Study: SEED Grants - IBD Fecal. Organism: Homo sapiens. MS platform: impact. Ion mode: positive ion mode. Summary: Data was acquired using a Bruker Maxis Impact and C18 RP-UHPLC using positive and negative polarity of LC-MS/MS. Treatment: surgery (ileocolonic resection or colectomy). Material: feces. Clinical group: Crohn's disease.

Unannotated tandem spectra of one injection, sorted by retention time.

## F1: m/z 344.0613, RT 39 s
|mass|I(rel) %|
|:---|:---|
|92.0504|2|
|120.0440|22|
|135.0301|4|
|148.0385|100|
|149.0418|6|
|153.0402|6|
|166.0497|73|
|167.0522|5|
|194.0436|4|
|236.0536|4|
|254.0673|2|
|298.0555|2|

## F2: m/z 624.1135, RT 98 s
|mass|I(rel) %|
|:---|:---|
|393.9699|2|
|475.9931|2|
|477.9895|4|
|540.0061|11|
|558.0168|4|
|622.0289|100|

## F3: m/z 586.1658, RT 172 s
|mass|I(rel) %|
|:---|:---|
|99.0443|4|
|117.0531|10|
|129.1018|4|
|136.0410|4|
|136.0747|3|
|162.0560|13|
|166.0499|5|
|180.0663|12|
|201.1200|3|
|204.0690|3|
|234.0749|18|
|252.0864|31|
|253.0903|7|
|270.0964|100|
|271.1009|12|
|281.0576|10|
|299.0652|62|
|300.0692|9|
|317.0772|94|
|318.0789|13|
|397.1100|3|
|558.0198|8|
|586.1664|17|

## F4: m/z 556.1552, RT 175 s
|mass|I(rel) %|
|:---|:---|
|129.1003|5|
|134.0607|3|
|136.0746|5|
|137.0421|3|
|162.0561|8|
|163.0567|3|
|164.0381|3|
|180.0638|20|
|187.1407|3|
|204.0642|6|
|217.0853|4|
|222.0769|21|
|223.0776|3|
|240.0862|100|
|241.0880|16|
|245.0743|3|
|281.0562|8|
|299.0661|39|
|300.0719|7|
|317.0769|60|
|318.0809|9|
|319.0822|3|
|538.1383|3|
|556.1505|9|

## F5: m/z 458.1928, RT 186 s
|mass|I(rel) %|
|:---|:---|
|86.0947|2|
|123.0673|2|
|124.0740|11|
|136.0380|2|
|138.0908|71|
|139.0932|9|
|168.0639|11|
|226.0513|2|
|244.0578|6|
|246.1198|3|
|253.0901|2|
|281.0879|4|
|282.0896|4|
|286.0697|22|
|287.0691|4|
|299.1035|92|
|300.1037|19|
|301.0831|4|
|303.0985|15|
|304.0808|50|
|305.0866|9|
|317.1138|100|
|318.1156|17|
|319.0932|5|
|321.1064|25|
|322.1122|3|

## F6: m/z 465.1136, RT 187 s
|mass|I(rel) %|
|:---|:---|
|86.0970|2|
|135.0314|3|
|136.0397|9|
|148.0382|20|
|149.0428|3|
|152.0354|2|
|153.0417|2|
|154.0528|3|
|164.0347|2|
|166.0479|21|
|167.0528|4|
|218.0460|5|
|236.0547|92|
|237.0567|15|
|254.0656|100|
|255.0701|17|
|256.0641|3|
|272.0772|3|
|282.0624|2|
|283.0639|3|
|419.1067|3|
|447.1059|3|

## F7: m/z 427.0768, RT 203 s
|mass|I(rel) %|
|:---|:---|
|120.0816|6|
|136.0755|4|
|363.0621|10|
|364.0662|4|
|389.0748|8|
|391.0560|100|
|392.0590|15|
|393.0641|4|
|407.0894|9|
|409.0655|75|
|410.0695|11|
|427.0766|27|

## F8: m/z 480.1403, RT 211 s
|mass|I(rel) %|
|:---|:---|
|146.0261|10|
|148.0395|9|
|164.0333|37|
|166.0505|28|
|180.1005|7|
|187.1437|5|
|427.0935|16|
|428.0925|8|
|443.1196|8|
|444.1194|87|
|445.0654|5|
|445.1088|39|
|446.1210|15|
|460.1093|7|
|461.1263|7|
|462.1277|100|
|463.1284|42|
|464.1279|10|
|480.1386|50|

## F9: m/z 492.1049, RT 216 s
|mass|I(rel) %|
|:---|:---|
|120.0785|2|
|148.0400|4|
|160.0434|3|
|166.0493|8|
|180.0984|2|
|279.0771|2|
|297.0816|3|
|305.0542|10|
|306.0605|3|
|323.0658|13|
|431.0937|3|
|438.0718|50|
|439.0750|13|
|440.0864|11|
|441.1032|4|
|456.0826|100|
|457.0842|24|
|458.0965|37|
|459.1055|8|
|474.0933|86|
|475.0971|29|
|476.1066|40|
|477.1160|9|
|492.1040|26|

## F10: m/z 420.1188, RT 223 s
|mass|I(rel) %|
|:---|:---|
|159.0925|5|
|384.0986|100|
|385.0966|32|
|386.0840|7|
|402.1089|95|
|403.1149|19|
|404.1082|7|
|420.1203|22|

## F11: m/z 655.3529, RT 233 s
|mass|I(rel) %|
|:---|:---|
|129.1031|6|
|133.0838|5|
|341.1474|24|
|349.1817|5|
|437.2400|7|
|481.2631|10|
|652.3453|36|
|652.8434|13|
|653.3468|8|
|655.3528|100|

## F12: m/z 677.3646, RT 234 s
|mass|I(rel) %|
|:---|:---|
|437.2399|4|
|652.3472|4|
|674.3521|21|
|674.8573|13|
|675.3609|11|
|677.3654|100|

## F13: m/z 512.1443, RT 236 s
|mass|I(rel) %|
|:---|:---|
|164.0323|3|
|476.1259|73|
|477.1284|29|
|478.1339|3|
|493.1255|3|
|494.1348|100|
|495.1390|33|
|496.1422|5|
|512.1465|32|

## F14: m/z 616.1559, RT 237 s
|mass|I(rel) %|
|:---|:---|
|393.9691|4|
|415.9680|2|
|455.9849|2|
|475.9942|3|
|477.9932|3|
|540.0040|11|
|558.0178|5|
|562.1258|22|
|563.1249|12|
|580.1360|81|
|581.1376|35|
|582.1428|9|
|598.1469|100|
|599.1479|45|
|600.1511|11|
|614.1415|2|
|616.1555|88|

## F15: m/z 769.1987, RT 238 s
|mass|I(rel) %|
|:---|:---|
|196.0607|8|
|367.0893|29|
|368.0883|14|
|383.0821|5|
|385.1034|100|
|386.1035|23|
|387.1043|11|
|421.0998|5|
|422.1094|5|
|463.1103|16|
|464.1160|5|
|519.1964|5|
|556.1332|5|
|560.1314|7|
|580.1389|6|
|598.1416|27|
|599.1475|13|
|616.1558|45|
|617.1641|27|
|618.1621|6|
|733.1788|6|
|751.1904|12|
|765.4178|7|
|765.9105|14|
|766.4169|6|
|769.1966|37|

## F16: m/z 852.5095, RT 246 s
|mass|I(rel) %|
|:---|:---|
|852.5109|100|

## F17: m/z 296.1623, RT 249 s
|mass|I(rel) %|
|:---|:---|
|96.0814|10|
|110.0591|42|
|124.0752|100|
|125.0826|60|
|136.0742|39|
|164.0683|59|
|180.1022|9|
|210.1174|8|
|211.1212|50|
|212.1237|11|
|225.1392|24|
|226.1473|8|
|239.1538|12|
|269.1292|24|
|270.1343|10|
|271.1429|17|
|283.1427|11|
|284.1459|11|
|285.1602|60|

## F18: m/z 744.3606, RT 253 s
|mass|I(rel) %|
|:---|:---|
|124.0764|7|
|138.0901|3|
|180.1014|100|
|181.1046|15|
|301.1559|5|
|303.1692|75|
|304.1735|15|
|305.1125|5|
|317.1131|23|
|318.1158|6|
|409.0488|2|
|439.1560|2|
|442.1974|13|
|443.2016|2|
|589.3076|2|
|742.3315|2|

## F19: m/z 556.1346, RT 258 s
|mass|I(rel) %|
|:---|:---|
|377.0704|4|
|394.0479|4|
|502.1055|34|
|503.1035|5|
|506.0991|7|
|520.1132|77|
|521.1173|22|
|522.1234|7|
|523.1184|5|
|524.1132|21|
|538.1247|100|
|539.1254|29|
|540.1375|8|
|542.1182|23|
|543.1281|4|
|556.1359|37|

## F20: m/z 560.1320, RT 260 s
|mass|I(rel) %|
|:---|:---|
|162.1120|13|
|503.1069|9|
|506.1010|31|
|507.0656|4|
|507.0999|6|
|508.1030|6|
|521.1168|16|
|522.1377|4|
|524.1081|100|
|525.1115|37|
|526.1200|6|
|539.1312|16|
|540.1285|5|
|542.1200|94|
|543.1226|36|
|544.1364|8|
|557.1394|5|
|560.1309|35|

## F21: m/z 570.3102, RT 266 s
|mass|I(rel) %|
|:---|:---|
|161.0960|7|
|161.1321|7|
|165.0905|10|
|180.1033|7|
|255.2097|31|
|317.1113|6|
|353.1770|21|
|365.2824|12|
|366.2841|7|
|394.3094|25|
|395.3124|10|
|412.3232|100|
|413.3238|29|
|430.3298|16|
|454.3393|10|
|463.2481|22|
|464.2579|6|
|472.3455|27|
|473.3430|10|
|492.2746|10|
|493.2800|13|
|510.2910|57|
|511.2937|24|
|512.2891|7|
|552.1359|6|
|552.2950|10|
|556.1350|7|
|570.3108|56|

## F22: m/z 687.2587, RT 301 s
|mass|I(rel) %|
|:---|:---|
|321.2563|5|
|530.2584|13|
|531.2698|9|
|532.3044|5|
|548.2708|32|
|549.2650|8|
|566.2814|9|
|567.2828|6|
|584.2843|5|
|628.2263|100|
|629.2305|31|
|630.2239|18|
|646.2361|62|
|647.2390|19|
|648.2372|10|
|664.2476|67|
|665.2470|22|
|666.2543|9|
|682.2556|19|
|683.2570|10|

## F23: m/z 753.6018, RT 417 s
|mass|I(rel) %|
|:---|:---|
|109.1022|5|
|135.1167|13|
|149.1288|15|
|151.1076|4|
|151.1487|4|
|163.1471|8|
|177.1609|11|
|189.1629|4|
|195.1385|12|
|203.1760|4|
|209.1538|4|
|223.1711|5|
|235.1656|6|
|237.1906|4|
|249.1809|6|
|263.2034|12|
|277.2172|4|
|323.2697|13|
|341.2880|20|
|342.2894|4|
|359.2954|100|
|360.2670|4|
|360.2988|38|
|361.2993|5|
|550.2853|4|
|681.5563|4|

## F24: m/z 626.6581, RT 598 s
|mass|I(rel) %|
|:---|:---|
|190.9001|5|
|246.9196|2|
|331.9560|3|
|354.9563|2|
|394.9752|3|
|415.9797|5|
|416.9707|3|
|455.9945|2|
|456.9929|5|
|477.0045|2|
|477.9786|3|
|478.9918|8|
|479.9885|4|
|540.0118|3|
|541.0126|16|
|542.0114|8|
|559.0202|8|
|560.0088|3|
|622.0265|5|
|623.0319|100|
|624.0342|70|
|625.0392|8|

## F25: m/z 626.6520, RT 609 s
|mass|I(rel) %|
|:---|:---|
|190.9014|8|
|247.9308|2|
|289.9433|2|
|331.9570|2|
|351.9547|4|
|393.9779|2|
|394.9714|2|
|415.9665|2|
|456.9893|3|
|476.9982|3|
|477.9915|4|
|478.9951|7|
|479.9919|3|
|540.0030|7|
|541.0073|14|
|542.0062|6|
|559.0180|8|
|560.0149|2|
|622.0291|4|
|623.0326|100|
|624.0329|76|
|625.0389|7|

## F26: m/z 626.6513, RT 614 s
|mass|I(rel) %|
|:---|:---|
|190.8997|7|
|245.9353|4|
|291.9392|2|
|311.9517|2|
|331.9600|2|
|393.9703|4|
|394.9788|3|
|395.9662|2|
|413.9789|3|
|416.9714|4|
|456.9905|3|
|476.9979|5|
|477.9933|4|
|478.9926|6|
|479.9909|2|
|540.0058|5|
|541.0084|17|
|542.0086|7|
|559.0146|4|
|560.0189|2|
|622.0315|5|
|623.0323|100|
|624.0345|72|
|625.0343|7|
